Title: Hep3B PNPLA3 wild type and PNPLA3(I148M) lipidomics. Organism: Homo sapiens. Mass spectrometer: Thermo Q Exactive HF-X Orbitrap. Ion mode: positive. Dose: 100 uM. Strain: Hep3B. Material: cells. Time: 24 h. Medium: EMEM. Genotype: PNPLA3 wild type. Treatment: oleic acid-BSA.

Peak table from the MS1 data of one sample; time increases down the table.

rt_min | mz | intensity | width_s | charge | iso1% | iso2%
9.29 | 767.5404 | 2.2e6 | 14 | - | - | -
9.29 | 780.5305 | 1.8e6 | 5 | 1 | 52 | 23
9.29 | 682.5614 | 9.6e5 | 5 | 1 | 26 | -
9.29 | 700.5717 | 6.1e5 | 6 | - | - | -
9.34 | 766.5375 | 4.6e6 | 14 | - | - | -
9.34 | 823.5470 | 2.0e6 | 6 | 1 | 39 | -
9.34 | 1010.6626 | 9.1e5 | 5 | 1 | 52 | -
9.34 | 634.4796 | 6.1e5 | 14 | 1 | 43 | -
9.35 | 840.5740 | 7.0e6 | 7 | 1 | 49 | 17
9.35 | 387.2888 | 3.1e6 | 6 | 1 | 29 | -
9.35 | 845.5300 | 9.6e5 | 6 | 1 | 62 | 17
9.41 | 773.5315 | 4.0e6 | 8 | 1 | 43 | 11
9.41 | 900.5589 | 3.1e6 | 5 | 1 | 65 | 20
9.41 | 623.5025 | 2.3e6 | 6 | 1 | 48 | -
9.41 | 883.5319 | 9.8e5 | 5 | 1 | 62 | -
9.41 | 848.5879 | 5.8e5 | 9 | 1 | 46 | 83
9.43 | 337.2732 | 7.3e6 | 7 | 1 | 22 | -
9.43 | 795.5149 | 1.8e6 | 9 | 1 | 61 | -
9.43 | 716.5207 | 1.4e6 | 35 | - | - | -
9.44 | 826.5346 | 3.8e6 | 12 | 1 | 53 | 17
9.44 | 742.4772 | 1.5e6 | 17 | 1 | 38 | 18
9.44 | 816.5732 | 1.0e6 | 8 | 1 | 62 | 24
9.44 | 812.5227 | 7.6e5 | 5 | 1 | 59 | -
9.44 | 784.4851 | 6.9e5 | 13 | - | - | -
9.44 | 724.4914 | 5.3e5 | 5 | 1 | 47 | -
9.46 | 707.5309 | 4.2e6 | 17 | - | - | -
9.46 | 776.5184 | 2.0e6 | 14 | 1 | 51 | -
9.46 | 874.5569 | 1.6e6 | 9 | 1 | 44 | -
9.46 | 727.5727 | 1.4e6 | 12 | 1 | 51 | 13
9.46 | 880.5847 | 1.2e6 | 12 | 1 | 59 | 21
9.46 | 720.5359 | 8.2e5 | 6 | 1 | 65 | 25
9.46 | 363.2889 | 7.8e5 | 5 | - | - | -
9.46 | 698.5563 | 7.6e5 | 9 | 1 | 69 | -
9.46 | 794.4916 | 5.6e5 | 13 | - | - | -
9.49 | 705.5969 | 5.7e5 | 10 | - | - | -
9.50 | 748.5521 | 1.3e6 | 24 | 1 | 57 | -
9.50 | 699.0844 | 1.0e6 | 5 | - | - | -
9.50 | 710.0232 | 9.4e5 | 6 | - | - | -
9.50 | 717.5253 | 7.0e5 | 21 | - | - | -
9.50 | 708.5321 | 6.6e5 | 10 | - | - | -
9.53 | 926.5743 | 4.3e6 | 6 | 1 | 61 | 19
9.53 | 649.5179 | 2.7e6 | 6 | 1 | 48 | 13
9.55 | 763.5092 | 7.1e6 | 16 | 1 | 26 | -
9.55 | 909.5470 | 1.3e6 | 7 | 1 | 44 | 23
9.55 | 931.5280 | 7.9e5 | 5 | 1 | 49 | -
9.55 | 621.4861 | 6.7e5 | 13 | - | - | -
9.56 | 677.5585 | 3.0e6 | 12 | 1 | 43 | -
9.56 | 704.4648 | 9.4e5 | 16 | - | - | -
9.56 | 682.4803 | 6.3e5 | 7 | 1 | 41 | -
9.58 | 750.5069 | 1.5e6 | 7 | 1 | 61 | -
9.59 | 704.5789 | 1.3e6 | 16 | - | - | -
9.59 | 623.5020 | 1.3e6 | 7 | - | - | -
9.59 | 830.4977 | 1.1e6 | 8 | 1 | 52 | 16
9.59 | 708.4795 | 8.2e5 | 10 | 1 | 46 | -
9.61 | 608.4640 | 9.2e5 | 15 | - | - | -
9.62 | 712.4902 | 3.8e6 | 8 | 1 | 47 | 15
9.62 | 662.4747 | 1.1e6 | 17 | 1 | 38 | -
9.62 | 566.4181 | 7.5e5 | 7 | 1 | 33 | -
9.65 | 700.5263 | 9.0e5 | 20 | - | - | -
9.67 | 830.5685 | 6.3e6 | 15 | 1 | 50 | 17
9.67 | 524.5036 | 6.0e5 | 9 | - | - | -
9.70 | 856.5102 | 1.2e6 | 7 | 1 | 72 | 27
9.72 | 888.4949 | 5.5e5 | 14 | - | - | -
9.73 | 726.5427 | 1.1e6 | 13 | 1 | 38 | -
9.73 | 227.0701 | 9.6e5 | 268 | - | - | -
9.74 | 802.5344 | 7.1e6 | 13 | 1 | 52 | -
9.74 | 724.8001 | 1.1e6 | 6 | - | - | -
9.74 | 736.3411 | 1.1e6 | 6 | - | - | -
9.76 | 859.5321 | 6.3e6 | 5 | 1 | 50 | 15
9.76 | 881.5145 | 2.2e6 | 5 | 1 | 46 | -
9.76 | 1244.7813 | 1.5e6 | 7 | 1 | 75 | -
9.76 | 818.5073 | 9.5e5 | 10 | 1 | 47 | -
9.76 | 1040.6716 | 8.6e5 | 6 | 1 | 90 | -
9.78 | 788.5213 | 3.4e6 | 9 | 1 | 51 | -
9.78 | 1227.7561 | 3.2e6 | 7 | 1 | 85 | 27
9.78 | 1249.7368 | 1.5e6 | 5 | 1 | 66 | 28
9.78 | 721.5853 | 1.3e6 | 9 | 1 | 35 | -
9.78 | 730.6361 | 7.4e5 | 11 | - | - | -
9.78 | 708.5532 | 5.8e5 | 12 | 1 | 43 | -
9.79 | 711.5399 | 6.7e6 | 9 | 1 | 42 | 9
9.79 | 768.4924 | 1.9e6 | 14 | - | - | -
9.79 | 774.5724 | 1.8e6 | 22 | 1 | 49 | -
9.79 | 730.5966 | 1.7e6 | 15 | 1 | 44 | -
9.79 | 750.5634 | 1.2e6 | 12 | 1 | 48 | -
9.79 | 325.2731 | 1.2e6 | 11 | 1 | 31 | -
9.79 | 523.4717 | 1.1e6 | 8 | 1 | 41 | -
9.79 | 597.4875 | 9.5e5 | 9 | - | - | -
9.79 | 761.5322 | 8.1e5 | 7 | 1 | 54 | -
9.79 | 760.4872 | 5.6e5 | 6 | - | - | -
9.80 | 688.4905 | 2.7e6 | 15 | 1 | 34 | 15
9.80 | 778.5596 | 1.8e6 | 6 | 1 | 51 | -
9.80 | 1460.0663 | 9.2e5 | 13 | 1 | 91 | -
9.80 | 1510.0828 | 5.7e5 | 13 | 1 | 83 | 67
9.80 | 730.6565 | 5.4e5 | 23 | - | - | -
9.82 | 816.5733 | 3.5e6 | 10 | 1 | 53 | -
9.82 | 363.2886 | 2.1e6 | 7 | 1 | 21 | -
9.82 | 799.5481 | 1.0e6 | 8 | 1 | 61 | -
9.82 | 214.4308 | 7.5e5 | 31 | - | - | -
9.82 | 780.4689 | 7.4e5 | 17 | 1 | 55 | -
9.82 | 822.5291 | 7.0e5 | 13 | - | - | -
9.83 | 339.2889 | 6.0e6 | 17 | 1 | 29 | -
9.83 | 840.5734 | 5.9e6 | 7 | 1 | 54 | 16
9.83 | 387.2886 | 2.2e6 | 7 | 1 | 30 | -
9.83 | 823.5483 | 1.4e6 | 8 | 1 | 54 | -
9.83 | 766.5947 | 6.1e5 | 15 | - | - | -
9.83 | 845.5294 | 6.0e5 | 11 | - | - | -
9.85 | 856.5842 | 3.9e6 | 19 | 1 | 58 | 17
9.85 | 689.4915 | 1.3e6 | 16 | - | - | -
9.85 | 929.5115 | 8.4e5 | 8 | 1 | 60 | -
9.87 | 852.5586 | 5.3e6 | 7 | 1 | 55 | -
9.87 | 923.4956 | 1.4e6 | 7 | 1 | 49 | -
9.87 | 838.5571 | 1.3e6 | 6 | 1 | 50 | -
9.87 | 1792.0751 | 6.8e5 | 5 | 1 | 76 | -
9.88 | 1787.1177 | 3.7e6 | 4 | 1 | 93 | 47
9.88 | 1615.0815 | 1.1e6 | 8 | 1 | 111 | 57
9.88 | 1770.0885 | 8.9e5 | 5 | 1 | 94 | 82
9.88 | 739.5356 | 8.8e5 | 4 | - | - | -
9.88 | 577.5096 | 8.8e5 | 6 | - | - | -
9.89 | 907.5297 | 6.5e6 | 7 | 1 | 56 | 21
9.89 | 603.2917 | 5.4e5 | 8 | - | - | -
9.91 | 1669.0512 | 8.8e5 | 7 | 1 | 88 | 46
9.92 | 742.5370 | 1.1e6 | 49 | 1 | 52 | -
9.94 | 549.4870 | 7.3e6 | 20 | 1 | 38 | 10
9.94 | 792.5529 | 5.6e6 | 13 | 1 | 55 | 16
9.94 | 721.5014 | 1.3e6 | 14 | 1 | 36 | -
9.95 | 599.5030 | 3.0e6 | 15 | 1 | 40 | -
9.95 | 756.4757 | 1.3e6 | 11 | - | - | -
9.95 | 814.5360 | 5.7e5 | 8 | - | - | -
9.97 | 928.5904 | 3.3e6 | 7 | 1 | 60 | 17
9.97 | 651.5341 | 2.1e6 | 7 | 1 | 53 | -
9.97 | 806.4954 | 1.4e6 | 9 | 1 | 52 | -
9.97 | 720.4950 | 1.0e6 | 8 | - | - | -
9.97 | 911.5643 | 8.9e5 | 7 | 1 | 54 | -
9.98 | 282.2787 | 5.8e5 | 11 | - | - | -
10.00 | 719.5701 | 2.2e6 | 10 | 1 | 37 | -
10.01 | 714.5052 | 5.0e6 | 9 | 1 | 45 | -
10.01 | 794.5069 | 6.2e5 | 23 | - | - | -
10.03 | 778.5349 | 6.6e6 | 18 | 1 | 49 | -
10.06 | 750.5069 | 4.3e6 | 6 | 1 | 39 | -
10.06 | 878.5744 | 3.5e6 | 7 | 1 | 48 | 22
10.06 | 601.5182 | 3.2e6 | 6 | 1 | 46 | 11
10.06 | 832.5096 | 3.1e6 | 9 | 1 | 50 | -
10.06 | 762.5163 | 1.7e6 | 14 | - | - | -
10.06 | 861.5466 | 9.8e5 | 7 | 1 | 60 | -
10.06 | 1620.0475 | 9.2e5 | 5 | 1 | 93 | -
10.06 | 800.5903 | 6.6e5 | 8 | - | - | -
10.07 | 764.5470 | 2.4e6 | 6 | 1 | 54 | -
10.07 | 738.5310 | 1.7e6 | 15 | 1 | 42 | -
10.07 | 686.5564 | 6.1e5 | 5 | - | - | -
10.07 | 848.4756 | 5.5e5 | 5 | - | - | -
10.09 | 818.5684 | 4.6e6 | 13 | 1 | 46 | 17
10.09 | 747.5168 | 1.3e6 | 18 | - | - | -
10.09 | 769.4972 | 9.5e5 | 40 | 1 | 46 | -
10.10 | 788.5472 | 7.4e5 | 5 | - | - | -
10.10 | 803.0368 | 7.2e5 | 10 | - | - | -
10.12 | 782.4929 | 9.8e5 | 11 | - | - | -
10.12 | 786.5604 | 7.5e5 | 8 | - | - | -
10.12 | 1536.0995 | 5.5e5 | 13 | - | - | -
10.13 | 761.5155 | 5.8e6 | 13 | - | - | -
10.13 | 715.5736 | 3.6e6 | 14 | 1 | 40 | 12
10.13 | 818.5083 | 3.3e6 | 12 | 1 | 62 | 30
10.13 | 824.5905 | 2.7e6 | 11 | 1 | 49 | 22
10.13 | 1560.1008 | 1.9e6 | 8 | 1 | 82 | 57
10.13 | 882.5990 | 1.5e6 | 11 | 1 | 73 | -
10.13 | 780.9515 | 6.8e5 | 7 | 2 | 105 | -
10.13 | 1590.0721 | 6.4e5 | 9 | 1 | 148 | 73
10.13 | 864.5072 | 5.8e5 | 8 | - | - | -
10.15 | 786.9697 | 2.2e6 | 5 | - | - | -
10.15 | 520.5080 | 1.9e6 | 9 | 1 | 41 | -
10.15 | 787.9846 | 1.0e6 | 7 | - | - | -
10.15 | 835.5879 | 7.9e5 | 12 | 1 | 30 | -
10.15 | 409.7535 | 7.2e5 | 8 | - | - | -
10.15 | 722.5693 | 7.0e5 | 15 | - | - | -
10.15 | 1510.0816 | 6.6e5 | 12 | 1 | 83 | 52
10.16 | 836.5431 | 5.6e6 | 8 | 1 | 51 | 17
10.16 | 1041.7026 | 3.0e6 | 7 | 1 | 69 | 27
10.16 | 1046.6577 | 2.9e6 | 7 | 1 | 70 | 28
10.16 | 774.2146 | 2.3e6 | 5 | - | - | -
10.16 | 1006.6677 | 1.8e6 | 8 | 1 | 52 | -
10.16 | 775.2044 | 1.1e6 | 9 | - | - | -
10.16 | 791.5416 | 8.5e5 | 14 | - | - | -
10.16 | 938.5091 | 6.7e5 | 10 | - | - | -
10.16 | 734.5674 | 5.8e5 | 12 | - | - | -
10.16 | 799.5301 | 5.4e5 | 6 | - | - | -
10.18 | 780.6618 | 1.2e6 | 10 | 1 | 43 | -
10.19 | 1537.1038 | 6.7e5 | 15 | - | - | -
10.21 | 776.5209 | 4.8e6 | 7 | 1 | 47 | -
10.21 | 814.5597 | 3.1e6 | 7 | 1 | 42 | -
10.21 | 1586.1140 | 1.4e6 | 11 | 1 | 99 | 56
10.21 | 748.5147 | 8.8e5 | 11 | - | - | -
10.21 | 1563.1139 | 5.3e5 | 11 | - | - | -
10.22 | 806.6828 | 8.0e5 | 6 | - | - | -
10.22 | 816.0451 | 7.8e5 | 7 | - | - | -
10.22 | 870.5223 | 7.5e5 | 14 | - | - | -
10.22 | 896.5392 | 5.8e5 | 7 | - | - | -
10.24 | 850.6046 | 1.5e6 | 12 | 1 | 63 | -
10.24 | 824.5422 | 1.2e6 | 16 | - | - | -
10.24 | 524.5034 | 1.0e6 | 10 | - | - | -
10.24 | 1612.1305 | 7.3e5 | 8 | - | - | -
10.25 | 844.5256 | 2.6e6 | 11 | 1 | 50 | -
10.25 | 1518.0512 | 1.8e6 | 7 | 1 | 99 | 59
10.25 | 790.5339 | 1.2e6 | 11 | - | - | -
10.25 | 752.5571 | 8.4e5 | 15 | - | - | -
10.25 | 800.9046 | 6.1e5 | 13 | - | - | -
10.27 | 597.4873 | 5.8e6 | 7 | 1 | 39 | -
10.27 | 786.5302 | 5.2e6 | 8 | 1 | 44 | -
10.27 | 570.5467 | 4.1e6 | 6 | 1 | 45 | -
10.27 | 760.4840 | 1.8e6 | 5 | 1 | 62 | -
10.27 | 1476.0050 | 1.2e6 | 5 | 1 | 119 | 55
10.27 | 799.9144 | 1.2e6 | 13 | - | - | -
10.27 | 385.2732 | 1.1e6 | 8 | - | - | -
10.27 | 825.5555 | 8.3e5 | 10 | - | - | -
10.27 | 341.3048 | 7.2e5 | 8 | - | - | -
10.28 | 847.6018 | 3.5e6 | 6 | 1 | 44 | -
10.28 | 842.5885 | 3.0e6 | 9 | 1 | 59 | -
10.28 | 664.5266 | 2.6e6 | 19 | 1 | 47 | -
10.28 | 1544.0689 | 2.5e6 | 11 | 1 | 108 | 50
10.28 | 840.5752 | 1.6e6 | 7 | - | - | -
10.28 | 389.3044 | 1.4e6 | 8 | 1 | 35 | -
10.28 | 806.6392 | 1.4e6 | 14 | 1 | 54 | -
10.28 | 864.6279 | 8.5e5 | 20 | - | - | -
10.28 | 814.3222 | 7.2e5 | 17 | - | - | -
10.28 | 1613.1395 | 6.2e5 | 4 | - | - | -
10.28 | 1456.0399 | 5.7e5 | 5 | - | - | -
10.30 | 367.3203 | 8.3e5 | 8 | - | - | -
10.31 | 866.5893 | 2.2e6 | 7 | 1 | 61 | 15
10.31 | 1502.0223 | 2.0e6 | 7 | 1 | 88 | 63
10.31 | 884.6069 | 1.4e6 | 9 | 1 | 49 | -
10.31 | 813.3087 | 1.1e6 | 14 | - | - | -
10.33 | 707.6053 | 3.0e6 | 15 | 1 | 55 | -
10.33 | 723.5726 | 5.3e5 | 12 | - | - | -
10.34 | 1570.0846 | 1.9e6 | 9 | 1 | 121 | -
10.34 | 771.5145 | 1.3e6 | 10 | 1 | 45 | -
10.34 | 730.6809 | 1.1e6 | 6 | 1 | 60 | -
10.36 | 878.5738 | 2.5e6 | 6 | 1 | 65 | -
10.36 | 1513.0453 | 1.5e6 | 6 | 1 | 102 | 85
10.36 | 861.5464 | 1.1e6 | 5 | - | - | -
10.36 | 808.4850 | 8.6e5 | 8 | - | - | -
10.36 | 1494.0685 | 7.6e5 | 16 | 1 | 84 | -
10.37 | 1528.0370 | 6.5e6 | 5 | 1 | 102 | 54
10.37 | 786.5006 | 6.2e6 | 7 | 1 | 48 | -
10.37 | 749.5323 | 6.2e6 | 8 | 1 | 39 | 9
10.37 | 601.5184 | 4.1e6 | 10 | 1 | 43 | -
10.37 | 1521.0696 | 1.3e6 | 12 | 1 | 33 | -
10.37 | 770.7372 | 1.0e6 | 9 | - | - | -
10.37 | 1482.0522 | 9.1e5 | 8 | 1 | 132 | -
10.37 | 1561.0524 | 8.2e5 | 14 | - | - | -
10.37 | 574.4462 | 8.1e5 | 9 | - | - | -
10.37 | 1551.0214 | 6.0e5 | 5 | - | - | -
10.37 | 730.5767 | 5.7e5 | 7 | - | - | -
10.37 | 771.7519 | 5.6e5 | 8 | - | - | -
10.37 | 771.5636 | 5.3e5 | 5 | - | - | -
10.39 | 822.5274 | 2.9e6 | 10 | 1 | 58 | -
10.39 | 721.5471 | 1.8e6 | 19 | - | - | -
10.39 | 802.4727 | 8.0e5 | 9 | 1 | 60 | -
10.39 | 369.3510 | 5.8e5 | 23 | - | - | -
10.39 | 688.4907 | 5.4e5 | 16 | - | - | -
10.40 | 702.6507 | 7.4e6 | 15 | - | - | -
10.40 | 1050.6931 | 1.2e6 | 12 | 1 | 66 | -
10.40 | 758.3815 | 1.0e6 | 9 | - | - | -
10.40 | 727.6700 | 9.8e5 | 16 | 1 | 65 | -
10.40 | 1547.0793 | 7.8e5 | 15 | - | - | -
10.40 | 709.6114 | 5.6e5 | 12 | - | - | -
10.42 | 1539.0625 | 4.2e6 | 7 | 1 | 89 | 43
10.42 | 492.4770 | 3.8e6 | 8 | 1 | 30 | -
10.42 | 510.4876 | 2.8e6 | 8 | 1 | 41 | -
10.42 | 790.5608 | 2.0e6 | 9 | 1 | 51 | -
10.42 | 532.4697 | 1.8e6 | 8 | 1 | 39 | -
10.42 | 730.6623 | 1.5e6 | 16 | - | - | -
10.42 | 907.5313 | 1.0e6 | 5 | - | - | -
10.42 | 386.3411 | 5.8e5 | 17 | - | - | -
10.43 | 885.5480 | 4.8e6 | 5 | 1 | 42 | -
10.43 | 691.5741 | 1.4e6 | 11 | 1 | 46 | -
10.43 | 1650.0653 | 8.0e5 | 4 | - | - | -
10.43 | 1677.1140 | 6.0e5 | 5 | 1 | 101 | -
10.43 | 773.5304 | 6.0e5 | 4 | - | - | -
10.45 | 687.6305 | 5.9e6 | 16 | 1 | 25 | -
10.45 | 726.5059 | 2.9e6 | 7 | 1 | 36 | -
10.46 | 729.6609 | 4.7e6 | 16 | - | - | -
10.46 | 796.5757 | 2.9e6 | 14 | 1 | 24 | 14
10.46 | 909.5438 | 7.5e5 | 6 | - | - | -
10.46 | 607.3905 | 5.9e5 | 15 | - | - | -
10.48 | 862.6247 | 3.5e6 | 19 | 1 | 53 | -
10.48 | 384.3256 | 9.1e5 | 16 | - | - | -
10.48 | 647.6446 | 8.8e5 | 11 | 1 | 52 | -
10.48 | 702.5063 | 7.0e5 | 9 | - | - | -
10.48 | 589.5182 | 6.9e5 | 5 | - | - | -
10.48 | 415.3199 | 5.7e5 | 8 | - | - | -
10.48 | 700.6366 | 5.4e5 | 12 | - | - | -
10.49 | 887.5628 | 3.9e6 | 7 | 1 | 47 | 12
10.49 | 785.5793 | 1.8e6 | 12 | - | - | -
10.49 | 1679.1289 | 8.5e5 | 7 | 1 | 68 | -
10.49 | 743.6761 | 7.9e5 | 11 | - | - | -
10.50 | 755.5565 | 4.0e6 | 9 | - | - | -
10.50 | 750.5655 | 2.5e6 | 12 | 1 | 50 | -
10.50 | 868.6061 | 1.1e6 | 7 | 1 | 62 | -
10.50 | 928.5907 | 9.2e5 | 13 | 1 | 69 | -
10.50 | 786.0899 | 8.1e5 | 9 | - | - | -
10.50 | 651.5348 | 8.0e5 | 9 | - | - | -
10.50 | 1506.0827 | 7.3e5 | 8 | - | - | -
10.52 | 1572.0690 | 1.9e6 | 6 | 1 | 93 | 44
10.52 | 1519.0934 | 1.2e6 | 5 | 1 | 107 | -
10.52 | 1555.0941 | 1.0e6 | 5 | 1 | 73 | 102
10.52 | 1581.1111 | 1.0e6 | 13 | 1 | 108 | 47
10.52 | 337.4691 | 9.7e5 | 8 | - | - | -
10.52 | 341.1234 | 9.2e5 | 5 | - | - | -
10.52 | 709.6908 | 8.7e5 | 7 | - | - | -
10.52 | 799.1393 | 7.5e5 | 5 | - | - | -
10.52 | 247.2417 | 7.2e5 | 11 | - | - | -
10.52 | 821.6035 | 6.5e5 | 11 | - | - | -
10.52 | 816.5499 | 6.4e5 | 7 | - | - | -
10.54 | 603.5341 | 5.3e6 | 9 | 1 | 44 | 10
10.54 | 1550.0904 | 2.4e6 | 6 | 1 | 84 | 56
10.54 | 813.4970 | 2.1e6 | 9 | 1 | 44 | -
10.54 | 690.5408 | 1.5e6 | 12 | 1 | 61 | -
10.54 | 1531.0949 | 1.4e6 | 8 | 1 | 94 | 55
10.54 | 739.5272 | 1.3e6 | 5 | - | - | -
10.54 | 819.5826 | 1.1e6 | 8 | - | - | -
10.54 | 1493.0781 | 8.6e5 | 10 | - | - | -
10.54 | 740.5587 | 8.0e5 | 10 | - | - | -
10.54 | 858.5988 | 7.0e5 | 8 | - | - | -
10.55 | 1567.1158 | 7.7e6 | 6 | 1 | 77 | 44
10.55 | 265.2524 | 1.6e6 | 9 | 1 | 25 | -
10.55 | 1516.0651 | 7.8e5 | 4 | - | - | -
10.56 | 890.5745 | 4.8e6 | 5 | 1 | 53 | -
10.56 | 1500.0963 | 2.8e6 | 7 | 1 | 79 | 33
10.58 | 613.5189 | 4.4e6 | 6 | 1 | 37 | -
10.58 | 873.5492 | 1.5e6 | 6 | 1 | 73 | -
10.58 | 749.5149 | 1.2e6 | 8 | - | - | -
10.58 | 916.5895 | 8.4e5 | 10 | - | - | -
10.59 | 786.5277 | 6.6e6 | 13 | 1 | 59 | 19
10.61 | 703.5180 | 7.2e6 | 10 | - | - | -
10.61 | 741.5278 | 5.9e6 | 13 | 1 | 29 | 12
10.62 | 707.5831 | 3.4e6 | 10 | - | - | -
10.62 | 704.4836 | 1.5e6 | 8 | - | - | -
10.62 | 1065.8485 | 1.3e6 | 5 | 2 | 83 | -
10.62 | 1418.1326 | 9.3e5 | 3 | - | - | -
10.62 | 1073.8297 | 7.3e5 | 3 | - | - | -
10.64 | 1428.1228 | 2.9e6 | 6 | 1 | 94 | 32
10.64 | 703.6669 | 2.6e6 | 11 | - | - | -
10.64 | 686.5699 | 1.3e6 | 10 | - | - | -
10.64 | 714.5621 | 1.0e6 | 3 | - | - | -
10.64 | 610.1858 | 5.6e5 | 8 | - | - | -
10.65 | 703.9125 | 2.3e6 | 11 | 1 | 49 | -
10.65 | 723.0482 | 1.7e6 | 12 | - | - | -
10.65 | 703.2165 | 1.6e6 | 9 | - | - | -
10.65 | 1076.8408 | 1.3e6 | 3 | 2 | 98 | -
10.65 | 1459.1201 | 1.1e6 | 7 | 1 | 108 | -
10.67 | 742.5620 | 7.2e6 | 8 | 1 | 46 | -
10.67 | 1445.1259 | 5.8e6 | 6 | 1 | 82 | 42
10.67 | 1467.1034 | 1.3e6 | 7 | 1 | 118 | -
10.67 | 1074.3351 | 1.3e6 | 3 | - | - | -
10.67 | 391.7769 | 1.2e6 | 10 | - | - | -
10.67 | 1486.1333 | 8.5e5 | 7 | - | - | -
10.67 | 346.3331 | 7.3e5 | 8 | - | - | -
10.68 | 709.0651 | 5.6e6 | 9 | - | - | -
10.68 | 698.1474 | 5.5e6 | 9 | - | - | -
10.68 | 569.5414 | 3.8e6 | 6 | - | - | -
10.68 | 685.5662 | 3.5e6 | 10 | - | - | -
10.68 | 699.1393 | 2.4e6 | 9 | - | - | -
10.70 | 811.5299 | 5.2e6 | 10 | - | - | -
10.70 | 376.3951 | 4.5e6 | 4 | - | - | -
10.70 | 563.5041 | 1.9e6 | 8 | 1 | 39 | -
10.70 | 748.5109 | 1.8e6 | 20 | - | - | -
10.70 | 836.5441 | 1.8e6 | 6 | - | - | -
10.70 | 793.5429 | 9.7e5 | 8 | - | - | -
10.70 | 801.5664 | 8.5e5 | 7 | - | - | -
10.70 | 702.5075 | 7.7e5 | 10 | - | - | -
10.71 | 667.6136 | 6.0e6 | 12 | 1 | 53 | -
10.71 | 1509.1361 | 5.8e6 | 7 | 1 | 84 | 49
10.71 | 661.5284 | 3.3e6 | 5 | 1 | 44 | -
10.71 | 729.6616 | 3.0e6 | 5 | 1 | 33 | -
10.71 | 778.5354 | 2.9e6 | 11 | 1 | 60 | -
10.71 | 558.4847 | 2.5e6 | 5 | - | - | -
10.71 | 709.5827 | 1.9e6 | 15 | 2 | 133 | -
10.71 | 1562.1151 | 1.3e6 | 6 | 1 | 84 | -
10.71 | 766.5700 | 8.6e5 | 10 | - | - | -
10.73 | 665.6554 | 7.0e6 | 7 | - | - | -
10.73 | 702.6517 | 4.3e6 | 11 | - | - | -
10.73 | 776.5823 | 3.1e6 | 11 | 1 | 52 | -
10.73 | 745.6552 | 2.1e6 | 9 | - | - | -
10.73 | 702.5349 | 1.2e6 | 75 | - | - | -
10.73 | 666.6030 | 6.9e5 | 9 | - | - | -
10.74 | 1612.1291 | 4.9e6 | 5 | 1 | 116 | 64
10.74 | 844.5256 | 2.6e6 | 8 | 1 | 59 | -
10.74 | 908.6167 | 2.2e6 | 7 | 1 | 63 | -
10.74 | 274.2737 | 1.7e6 | 13 | - | - | -
10.74 | 850.6053 | 1.5e6 | 5 | - | - | -
10.74 | 313.3209 | 1.0e6 | 5 | - | - | -
10.74 | 1588.1287 | 9.0e5 | 4 | - | - | -
10.74 | 812.5796 | 7.2e5 | 4 | - | - | -
10.76 | 798.5289 | 4.4e6 | 7 | 1 | 42 | -
10.76 | 820.5875 | 2.2e6 | 13 | 1 | 57 | -
10.76 | 799.9143 | 2.2e6 | 10 | - | - | -
10.76 | 800.9051 | 1.2e6 | 7 | - | - | -
10.76 | 756.5942 | 7.1e5 | 4 | - | - | -
10.77 | 1409.1030 | 4.2e6 | 6 | 1 | 73 | 42
10.77 | 1638.1436 | 1.4e6 | 8 | 1 | 123 | 93
10.77 | 201.6384 | 9.0e5 | 12 | - | - | -
10.79 | 707.5989 | 4.5e6 | 11 | 1 | 41 | -
